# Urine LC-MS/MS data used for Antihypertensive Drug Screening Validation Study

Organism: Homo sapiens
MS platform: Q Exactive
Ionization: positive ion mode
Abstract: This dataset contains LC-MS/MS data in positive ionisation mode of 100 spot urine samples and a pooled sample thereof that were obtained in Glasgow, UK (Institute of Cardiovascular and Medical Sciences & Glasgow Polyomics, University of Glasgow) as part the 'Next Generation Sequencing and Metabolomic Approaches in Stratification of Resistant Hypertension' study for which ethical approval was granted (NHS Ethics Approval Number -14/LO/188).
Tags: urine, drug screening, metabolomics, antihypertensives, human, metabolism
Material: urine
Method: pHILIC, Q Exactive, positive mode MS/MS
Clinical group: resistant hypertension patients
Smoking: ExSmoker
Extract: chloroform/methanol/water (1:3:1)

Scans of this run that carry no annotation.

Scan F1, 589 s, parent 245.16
245.1609 [100] | 70.0654 [67] | 71.0605 [42] | 158.0807 [24] | 214.1197 [17] | 115.0867 [17] | 116.0709 [16] | 175.1071 [14] | 71.0491 [12] | 157.0976 [12]
72.0810 [9] | 112.0757 [6] | 74.0238 [6] | 203.1517 [3]

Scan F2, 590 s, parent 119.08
59.0687 [100] | 58.0655 [67] | 60.0766 [66] | 59.0730 [41] | 60.0704 [9]

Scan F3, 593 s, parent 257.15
140.0679 [100] | 212.0955 [19] | 74.0964 [17] | 257.1485 [5] | 114.0887 [3]

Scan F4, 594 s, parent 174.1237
174.1228 [100] | 71.0601 [40] | 87.0443 [36] | 57.0448 [17] | 104.0702 [9] | 69.0335 [6] | 86.0597 [6] | 125.0705 [4] | 143.0813 [3] | 88.0871 [3]
97.0756 [1]

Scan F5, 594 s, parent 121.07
61.0397 [100] | 59.0687 [50] | 121.0685 [25] | 58.0655 [19] | 104.0660 [6] | 103.0584 [3]

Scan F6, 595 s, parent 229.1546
229.1531 [100] | 70.0650 [63] | 142.0865 [29] | 58.0656 [10] | 96.0810 [7] | 60.0811 [6] | 114.0552 [4] | 68.0496 [3] | 114.0910 [3] | 124.0761 [2]
59.0730 [2]

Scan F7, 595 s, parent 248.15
186.0904 [100] | 214.1222 [34] | 233.1421 [31] | 215.1303 [27] | 85.0285 [26] | 169.0889 [8] | 187.0989 [4] | 232.1331 [4] | 160.0755 [4] | 172.0749 [3]
176.0719 [3] | 168.0802 [3] | 200.1076 [3] | 146.0602 [3]

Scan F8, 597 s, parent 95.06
53.9977 [100] | 54.0342 [72] | 95.0608 [41] | 68.0496 [5]

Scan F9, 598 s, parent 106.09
58.0656 [100] | 106.0867 [53] | 89.0835 [10] | 88.0756 [5]

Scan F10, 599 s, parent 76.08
58.0654 [100] | 59.0734 [62]

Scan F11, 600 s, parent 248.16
186.0907 [100] | 214.1226 [36] | 233.1426 [31] | 215.1307 [28] | 169.0894 [7] | 200.1075 [6] | 85.0286 [5] | 168.0806 [4] | 232.1334 [4] | 172.0749 [4]
187.0989 [3] | 160.0755 [3] | 146.0602 [2]

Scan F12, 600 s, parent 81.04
54.0342 [100] | 53.9977 [34] | 53.0388 [3] | 67.0861 [3] | 71.0315 [3]

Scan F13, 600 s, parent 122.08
61.0397 [100] | 62.0434 [59] | 58.0655 [56] | 62.0369 [43] | 61.0108 [9] | 79.0210 [6]

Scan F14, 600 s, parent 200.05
56.9651 [100] | 135.0079 [99] | 116.9970 [41] | 177.0306 [24] | 153.0182 [20] | 158.0228 [12] | 98.9866 [9] | 182.0758 [6] | 112.1195 [5] | 159.0185 [5]
134.0241 [5] | 140.0130 [3] | 69.0699 [3] | 71.9517 [3]

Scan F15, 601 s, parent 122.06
61.0397 [100] | 62.0434 [64] | 58.0655 [41] | 62.0370 [39] | 61.0107 [6] | 79.0211 [4]

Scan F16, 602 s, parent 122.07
61.0400 [100] | 62.0432 [63] | 62.0368 [44] | 58.0653 [31] | 61.0112 [4] | 79.0211 [3]

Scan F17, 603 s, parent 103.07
61.0398 [100] | 62.0430 [47] | 62.0370 [30]

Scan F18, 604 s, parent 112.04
112.0396 [100] | 95.0363 [67] | 95.0601 [41] | 67.0419 [6] | 68.0256 [3] | 68.0496 [1]

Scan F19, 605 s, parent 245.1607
245.1592 [100] | 70.0650 [64] | 71.0606 [36] | 158.0813 [23] | 116.0711 [16] | 115.0870 [16] | 175.1077 [15] | 214.1193 [12] | 157.0978 [12] | 71.0493 [11]
112.0757 [7] | 72.0804 [7] | 172.1092 [6] | 203.1517 [5]

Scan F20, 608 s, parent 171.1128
171.1133 [100] | 125.1078 [99] | 72.0445 [15] | 84.0809 [14] | 108.0804 [13] | 98.0233 [11] | 57.0577 [8] | 89.0707 [4] | 77.0128 [4] | 56.9651 [4]
86.0180 [4] | 55.0547 [3] | 61.0397 [3] | 135.0067 [3]

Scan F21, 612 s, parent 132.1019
87.0442 [100] | 132.1025 [51] | 114.0911 [31] | 69.0338 [8] | 86.0960 [8] | 71.0491 [2]

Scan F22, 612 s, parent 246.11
114.0656 [100] | 188.0707 [13] | 246.1091 [12] | 118.0652 [3] | 71.0684 [3] | 57.0336 [3] | 58.0655 [3] | 70.0649 [3]

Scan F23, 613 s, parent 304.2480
111.1164 [100] | 69.0700 [82] | 55.0547 [13] | 199.1681 [13] | 53.0023 [7] | 86.0960 [3]

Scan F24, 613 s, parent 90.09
72.0805 [100] | 90.0913 [47] | 70.0650 [10]

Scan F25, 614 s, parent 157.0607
111.0553 [100] | 82.0525 [40] | 83.0606 [33] | 157.0607 [30] | 81.0447 [6] | 56.0497 [2] | 111.0919 [2]

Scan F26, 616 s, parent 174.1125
174.1118 [100] | 85.0644 [37] | 67.0546 [30] | 84.0811 [26] | 57.0339 [14] | 130.1221 [14] | 57.0703 [11] | 128.1074 [11] | 55.0545 [10] | 58.0653 [8]
83.0484 [5] | 82.0645 [4] | 129.0542 [2] | 71.0599 [2]

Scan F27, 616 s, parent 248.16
186.0909 [100] | 214.1229 [30] | 233.1426 [30] | 215.1308 [27] | 169.0890 [7] | 232.1331 [4] | 200.1076 [4] | 172.0749 [4] | 168.0803 [3] | 160.0756 [3]
176.0697 [3] | 173.0835 [3]

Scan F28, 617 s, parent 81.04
54.0342 [100] | 53.9977 [38] | 55.0500 [4] | 58.0445 [3]

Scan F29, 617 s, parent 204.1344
204.1357 [100] | 71.0493 [41] | 71.0606 [34] | 158.1286 [26] | 57.0448 [16] | 134.0817 [13] | 88.0752 [4] | 117.0545 [4] | 70.0648 [4] | 88.0870 [3]
173.0921 [3] | 99.0436 [2] | 127.0858 [1] | 81.0335 [1]

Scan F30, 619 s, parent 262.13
85.0286 [100] | 262.1281 [79] | 60.0811 [19] | 58.0656 [10] | 144.1014 [8] | 218.1395 [7] | 59.0732 [6] | 84.0808 [6] | 203.0551 [5] | 57.0338 [5]
103.0386 [4]

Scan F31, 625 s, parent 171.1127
125.1077 [100] | 171.1134 [95] | 108.0807 [15] | 57.0575 [10] | 84.0810 [10] | 72.0446 [10] | 154.0867 [5] | 89.0706 [5] | 80.0490 [3]

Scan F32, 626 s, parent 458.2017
58.0655 [100] | 440.1898 [34] | 137.0242 [30] | 458.2048 [19] | 264.1599 [18] | 151.0763 [13] | 110.0969 [4] | 123.0443 [3] | 81.0336 [3] | 203.1077 [3]
247.1334 [2] | 161.0598 [2]

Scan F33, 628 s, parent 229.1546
229.1533 [100] | 70.0654 [83] | 142.0865 [27] | 58.0655 [9] | 96.0807 [6] | 60.0809 [6] | 114.0550 [5] | 68.0495 [4] | 132.0651 [4] | 114.0910 [3]
124.0761 [2]

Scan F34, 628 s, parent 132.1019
87.0442 [100] | 132.1025 [57] | 114.0912 [37] | 69.0334 [10] | 71.0491 [3]

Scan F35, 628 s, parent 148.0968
148.0971 [100] | 102.0910 [37] | 58.0656 [30] | 87.0443 [18] | 84.0810 [12] | 87.0634 [11] | 64.9275 [6] | 59.0732 [6] | 62.0602 [5] | 60.0810 [5]
86.0596 [3] | 60.0447 [3] | 123.9648 [3] | 124.9670 [2]

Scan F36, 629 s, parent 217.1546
217.1562 [100] | 84.0809 [98] | 130.0866 [12] | 175.1445 [10] | 67.0543 [9] | 130.1231 [8] | 56.0497 [6] | 85.0649 [4] | 114.1282 [4] | 126.0913 [4]
86.0967 [4] | 199.1448 [4] | 58.0654 [3] | 98.0960 [2]

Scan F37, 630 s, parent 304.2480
111.1173 [100] | 69.0699 [80] | 55.0546 [14] | 85.0285 [14] | 199.1682 [13] | 53.0027 [6]

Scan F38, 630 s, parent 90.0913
72.0810 [100] | 90.0912 [48] | 70.0649 [10]

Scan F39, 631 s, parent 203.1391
100.0754 [100] | 203.1381 [43] | 126.0915 [12] | 72.0444 [10] | 98.0599 [6] | 58.0655 [6] | 185.1287 [4] | 186.1131 [3] | 125.1076 [3] | 143.1185 [2]
70.0648 [2]

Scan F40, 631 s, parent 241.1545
241.1530 [100] | 58.0656 [27] | 84.0810 [14] | 70.0650 [7] | 196.0963 [5] | 128.1071 [3] | 98.0959 [2] | 72.0809 [1] | 168.1030 [1] | 144.1028 [1]
81.0335 [1]

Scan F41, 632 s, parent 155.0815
155.0819 [100] | 109.0763 [50] | 109.0396 [49] | 110.0838 [32] | 81.0448 [27] | 114.0656 [15] | 95.0601 [10] | 68.0497 [10] | 98.9839 [8] | 112.0755 [6]
137.0715 [5] | 111.0919 [5] | 110.0727 [4] | 83.0599 [3]

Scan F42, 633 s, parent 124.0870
124.0867 [100] | 83.0600 [38] | 56.0499 [17] | 97.0756 [7] | 96.0683 [6] | 82.0525 [3] | 81.0446 [3] | 95.0600 [2] | 107.0603 [2] | 109.0633 [2]
93.0444 [2] | 80.0490 [1] | 59.0046 [1] | 95.0785 [1]

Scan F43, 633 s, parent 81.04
54.0343 [100] | 53.9977 [30] | 67.9687 [3]

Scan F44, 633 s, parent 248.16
186.0909 [100] | 214.1228 [33] | 215.1308 [32] | 233.1395 [30] | 85.0285 [11] | 169.0893 [3] | 84.0809 [3] | 232.1331 [2] | 160.0756 [2] | 168.0824 [2]

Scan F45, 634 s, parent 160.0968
160.0967 [100] | 88.0754 [22] | 58.0656 [13] | 70.0649 [2] | 82.0652 [1] | 102.0547 [1] | 100.0754 [1] | 73.0282 [1]

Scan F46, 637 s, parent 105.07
59.0687 [100] | 58.0655 [36] | 105.0739 [16]

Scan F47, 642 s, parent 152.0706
152.0711 [100] | 80.0492 [52] | 88.0393 [22] | 107.0731 [13] | 73.0285 [12] | 110.0597 [11] | 124.0866 [3] | 65.0386 [2] | 69.0699 [2] | 83.0606 [2]
92.0496 [2] | 134.0595 [2] | 53.0389 [1] | 59.0493 [1]

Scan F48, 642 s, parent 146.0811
100.0754 [100] | 82.0652 [74] | 146.0804 [47] | 67.0419 [4] | 72.0810 [3] | 55.0546 [2]

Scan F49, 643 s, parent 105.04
59.0688 [100] | 58.0656 [36]

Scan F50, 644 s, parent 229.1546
229.1532 [100] | 70.0654 [89] | 142.0864 [28] | 58.0655 [10] | 96.0809 [8] | 60.0809 [5] | 114.0552 [5] | 68.0496 [3] | 114.0911 [2] | 124.0762 [2]
132.0651 [2]

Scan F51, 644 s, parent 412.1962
412.1952 [100] | 236.1626 [58] | 218.1554 [13] | 177.0265 [3] | 123.0392 [3] | 254.2825 [3] | 359.8161 [3]

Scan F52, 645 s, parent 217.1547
217.1533 [100] | 84.0811 [92] | 130.0869 [11] | 175.1451 [10] | 67.0546 [9] | 130.1219 [7] | 56.0497 [5] | 171.1495 [4] | 85.0649 [2] | 114.1280 [2]
199.1445 [2] | 86.0967 [2] | 69.0699 [2] | 98.0960 [2]

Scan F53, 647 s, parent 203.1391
100.0756 [100] | 203.1381 [42] | 126.0917 [12] | 72.0445 [8] | 98.0604 [7] | 58.0653 [4] | 186.0764 [4] | 125.1077 [4] | 70.0649 [4] | 74.0232 [4]
185.1291 [4] | 186.1126 [3] | 144.0651 [3]

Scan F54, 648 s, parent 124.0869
124.0866 [100] | 83.0607 [47] | 56.0499 [20] | 97.0756 [10] | 96.0682 [9] | 81.0446 [6] | 82.0525 [3] | 95.0600 [2] | 109.0633 [2] | 107.0603 [1]
80.0497 [1] | 69.0383 [1] | 106.9962 [1]

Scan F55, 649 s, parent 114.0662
114.0668 [100] | 86.0711 [11] | 104.0821 [2] | 86.0603 [2] | 63.0739 [1]

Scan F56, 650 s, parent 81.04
54.0343 [100] | 53.9978 [31] | 76.9467 [3]

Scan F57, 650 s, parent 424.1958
186.0907 [100] | 248.1644 [85] | 424.1989 [72] | 233.1424 [67] | 214.1225 [32] | 215.1307 [7] | 232.1331 [2] | 168.0802 [2]

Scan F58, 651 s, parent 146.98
64.9275 [100] | 123.9648 [92] | 61.0109 [61] | 101.0790 [21] | 87.0441 [17] | 73.0106 [13] | 119.0163 [12] | 83.0685 [11] | 101.0058 [7] | 146.9804 [6]
100.0754 [3] | 105.9542 [3] | 69.0334 [2]

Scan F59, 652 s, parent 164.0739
147.0477 [100] | 61.0108 [65] | 119.0162 [36] | 87.0441 [28] | 73.0104 [15] | 101.0058 [9] | 100.0241 [5] | 69.0334 [2]

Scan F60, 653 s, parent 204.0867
138.0553 [100] | 84.0444 [92] | 126.0553 [80] | 96.0442 [44] | 144.0650 [36] | 168.0659 [18] | 204.0842 [18] | 98.0600 [16] | 186.0763 [14] | 97.0287 [13]
56.0498 [12] | 69.0336 [11] | 68.0496 [9] | 81.0335 [8]

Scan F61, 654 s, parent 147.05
64.9274 [100] | 123.9648 [100] | 61.0109 [35] | 87.0441 [11] | 101.0790 [9] | 73.0104 [8] | 105.9542 [7] | 119.0164 [6] | 83.0685 [6] | 101.0058 [3]

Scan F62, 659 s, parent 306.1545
85.0286 [100] | 306.1550 [64] | 145.0493 [20] | 60.0810 [9] | 57.0338 [8] | 229.0712 [7] | 70.0649 [4] | 144.1012 [3] | 84.0802 [3] | 103.0386 [2]

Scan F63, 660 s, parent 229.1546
229.1532 [100] | 70.0651 [75] | 142.0865 [27] | 96.0809 [7] | 58.0652 [7] | 60.0811 [5] | 114.0552 [4] | 68.0496 [3] | 114.0911 [2] | 124.0749 [2]

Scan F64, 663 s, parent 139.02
56.9651 [100] | 122.0689 [4] | 111.0630 [2]

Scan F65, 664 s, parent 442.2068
58.0655 [100] | 266.1751 [20] | 442.2045 [19]

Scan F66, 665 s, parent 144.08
58.0655 [100] | 59.0734 [32] | 98.0960 [3] | 98.0793 [3]

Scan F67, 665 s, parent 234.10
187.8827 [100] | 210.8994 [50] | 62.9293 [43] | 198.0769 [19] | 144.9927 [6] | 169.8711 [5] | 55.0183 [4] | 216.0858 [4] | 170.0800 [3] | 174.1118 [2]
197.8792 [2] | 70.0287 [2]

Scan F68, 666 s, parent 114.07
114.0668 [100] | 86.0710 [10] | 104.0822 [2] | 72.0444 [1]

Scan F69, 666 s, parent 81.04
54.0343 [100] | 53.9978 [28]

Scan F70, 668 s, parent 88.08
88.0760 [100] | 70.0655 [75] | 71.0491 [3] | 71.0599 [2] | 53.0389 [2]

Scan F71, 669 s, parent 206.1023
129.0542 [100] | 111.0441 [26] | 69.0335 [25] | 171.0644 [14] | 189.0754 [14] | 55.0547 [12] | 83.0493 [11] | 135.0436 [6] | 79.0545 [3] | 107.0487 [3]
153.0541 [3]

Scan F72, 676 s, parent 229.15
70.0653 [100] | 132.0649 [12] | 229.1514 [5] | 86.0602 [4] | 68.0496 [3]

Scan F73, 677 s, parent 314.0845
314.0840 [100] | 296.0762 [36] | 268.0511 [25] | 245.0390 [13] | 226.0687 [9] | 252.0853 [8] | 253.9404 [6] | 70.0648 [5] | 99.9274 [5] | 120.0152 [4]

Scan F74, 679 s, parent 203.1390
84.0810 [100] | 203.1379 [70] | 98.0961 [63] | 143.1185 [24] | 130.0867 [14] | 161.1276 [12] | 70.0650 [10] | 67.0544 [7] | 56.0499 [6] | 126.0915 [4]
85.0649 [3] | 167.1171 [3] | 115.1232 [2]

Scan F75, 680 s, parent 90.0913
72.0810 [100] | 90.0912 [46] | 70.0655 [10] | 56.0497 [3]

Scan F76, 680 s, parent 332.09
314.0844 [100] | 332.0927 [65] | 156.0665 [20] | 296.0763 [10] | 139.0391 [7] | 272.0752 [7] | 244.1320 [7] | 285.7162 [6] | 252.0853 [6] | 226.0687 [5]
145.0956 [5] | 107.0340 [4]

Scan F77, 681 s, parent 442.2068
58.0655 [100] | 442.2053 [74] | 203.1377 [57] | 212.0955 [9] | 229.1170 [7] | 250.1794 [7] | 204.1412 [6] | 266.1754 [6] | 189.0760 [5] | 412.2288 [5]
211.0566 [4] | 129.0540 [3] | 274.0914 [3] | 162.1115 [2]

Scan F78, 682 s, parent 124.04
83.0600 [100] | 124.0428 [68] | 106.0318 [20] | 53.0026 [18] | 107.0162 [17] | 63.9854 [14] | 92.1200 [10] | 73.0939 [8]

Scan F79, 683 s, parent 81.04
54.0343 [100] | 53.9978 [31] | 53.0389 [4]

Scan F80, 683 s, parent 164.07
100.0242 [100] | 118.0348 [73] | 123.0403 [15] | 147.0482 [14] | 141.0507 [14] | 119.0164 [11] | 82.0138 [7] | 61.0108 [3] | 87.0433 [2]

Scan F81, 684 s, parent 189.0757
129.0542 [100] | 69.0335 [48] | 111.0441 [34] | 55.0547 [23] | 83.0492 [17] | 79.0545 [9] | 107.0602 [7] | 107.0489 [6] | 135.0441 [6] | 171.0646 [6]
66.0339 [5] | 125.0599 [4] | 81.0336 [4] | 148.0868 [3]

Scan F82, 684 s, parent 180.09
56.9652 [100] | 180.0882 [38] | 116.0021 [18] | 105.0333 [16] | 97.9911 [10] | 138.0659 [7] | 134.0124 [4] | 156.0778 [3] | 56.0497 [3] | 74.9753 [3]
53.0389 [3]

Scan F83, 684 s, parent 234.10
187.8825 [100] | 210.8996 [44] | 62.9294 [36] | 144.9928 [19] | 169.8719 [6] | 181.0502 [4] | 84.0444 [4] | 73.0282 [2] | 85.1029 [2]

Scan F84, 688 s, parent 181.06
140.0368 [100] | 56.9652 [25] | 112.0385 [16] | 58.0655 [13] | 135.0081 [2] | 122.0267 [2]

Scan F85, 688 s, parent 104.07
58.0655 [100] | 104.0709 [43] | 86.0603 [12] | 57.0336 [4]

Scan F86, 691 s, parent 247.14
247.1407 [100] | 70.0650 [74] | 188.0909 [25] | 175.1182 [18] | 124.0866 [15] | 116.0711 [15] | 60.0557 [9] | 115.0869 [9] | 84.0443 [9] | 102.0547 [8]
187.1086 [7] | 84.0809 [7] | 74.0238 [7] | 71.0491 [7]

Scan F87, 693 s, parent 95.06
53.9978 [100] | 95.0601 [74] | 54.0343 [65] | 68.0496 [18]

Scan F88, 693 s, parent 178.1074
178.1081 [100] | 102.0910 [20] | 60.0811 [17] | 58.0656 [15] | 119.0338 [10] | 73.0284 [10] | 59.0732 [6] | 132.1010 [4] | 101.0231 [1] | 71.0491 [1]

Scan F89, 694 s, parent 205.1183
82.0653 [100] | 187.1087 [97] | 141.1021 [69] | 128.0700 [50] | 55.0544 [37] | 142.0866 [26] | 170.0802 [24] | 56.0498 [20] | 99.0916 [15] | 100.0755 [15]
74.0234 [13] | 145.0697 [11] | 99.0634 [10] | 98.0600 [9]

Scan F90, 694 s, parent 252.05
88.0392 [100] | 130.0498 [65] | 56.0498 [38] | 58.0656 [35] | 84.0445 [35] | 98.9839 [22] | 59.0687 [14] | 112.0397 [7] | 234.0978 [5] | 91.0872 [3]
126.0553 [3] | 97.0284 [3] | 63.0578 [2]

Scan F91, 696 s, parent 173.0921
173.0917 [100] | 127.0868 [84] | 70.0654 [60] | 114.0552 [31] | 56.0498 [24] | 86.0602 [20] | 72.0444 [17] | 83.0606 [14] | 132.0665 [13] | 137.0592 [12]
82.0652 [11] | 109.0654 [11] | 81.0695 [10] | 109.0763 [10]
